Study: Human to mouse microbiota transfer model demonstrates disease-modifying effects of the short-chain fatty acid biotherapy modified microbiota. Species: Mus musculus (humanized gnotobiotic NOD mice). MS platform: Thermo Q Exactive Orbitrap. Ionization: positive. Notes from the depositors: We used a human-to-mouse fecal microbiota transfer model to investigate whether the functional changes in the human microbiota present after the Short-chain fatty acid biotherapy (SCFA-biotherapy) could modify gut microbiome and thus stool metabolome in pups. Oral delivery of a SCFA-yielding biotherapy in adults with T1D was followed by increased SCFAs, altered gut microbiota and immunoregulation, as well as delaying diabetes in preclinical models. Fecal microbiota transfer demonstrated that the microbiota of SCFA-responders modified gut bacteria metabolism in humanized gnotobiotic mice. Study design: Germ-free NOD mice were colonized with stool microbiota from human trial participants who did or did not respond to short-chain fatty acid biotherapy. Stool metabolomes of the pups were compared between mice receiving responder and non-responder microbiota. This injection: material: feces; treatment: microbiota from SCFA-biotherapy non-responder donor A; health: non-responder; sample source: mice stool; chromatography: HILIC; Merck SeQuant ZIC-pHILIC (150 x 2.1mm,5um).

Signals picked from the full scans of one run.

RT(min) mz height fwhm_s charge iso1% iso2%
13.97 407.1980 1.7e6 16 - - -
13.99 348.1281 3.7e6 38 - - -
13.99 178.1078 1.8e6 14 - - -
13.99 229.0820 1.3e6 15 - - -
13.99 260.0766 1.3e6 21 - - -
13.99 308.1534 1.1e6 14 - - -
14.00 314.1241 3.3e6 18 1 24 -
14.00 322.1389 3.2e6 14 1 25 -
14.00 162.1129 2.7e6 13 - - -
14.00 234.1342 1.6e6 48 - - -
14.00 382.1976 1.4e6 31 - - -
14.00 289.1119 1.4e6 19 - - -
14.02 232.1184 3.6e6 19 - - -
14.02 283.1273 1.7e6 18 - - -
14.02 270.1337 1.7e6 26 - - -
14.02 242.1140 1.2e6 23 - - -
14.02 319.1629 1.2e6 16 - - -
14.02 374.1746 1.2e6 16 - - -
14.03 178.0715 2.7e6 19 - - -
14.03 261.1448 1.7e6 23 - - -
14.03 300.1921 1.6e6 24 - - -
14.03 271.1413 1.1e6 11 - - -
14.03 406.1457 1.1e6 22 - - -
14.05 416.2144 4.2e6 19 - - -
14.05 208.6113 3.2e6 17 2 24 -
14.05 205.0691 1.1e6 18 - - -
14.06 387.1886 2.0e6 40 - - -
14.06 399.1858 1.2e6 11 - - -
14.08 460.2049 1.7e6 19 - - -
14.08 420.1609 1.1e6 33 - - -
14.09 278.0640 4.5e6 28 1 14 -
14.09 218.1028 3.7e6 22 - - -
14.09 246.1089 3.5e6 17 - - -
14.11 382.1708 2.3e6 20 - - -
14.11 327.1550 2.2e6 42 - - -
14.11 471.2106 1.5e6 17 - - -
14.12 368.1555 2.1e6 22 - - -
14.12 296.1972 1.4e6 30 - - -
14.12 310.1766 1.1e6 27 - - -
14.14 209.0926 3.5e6 13 - - -
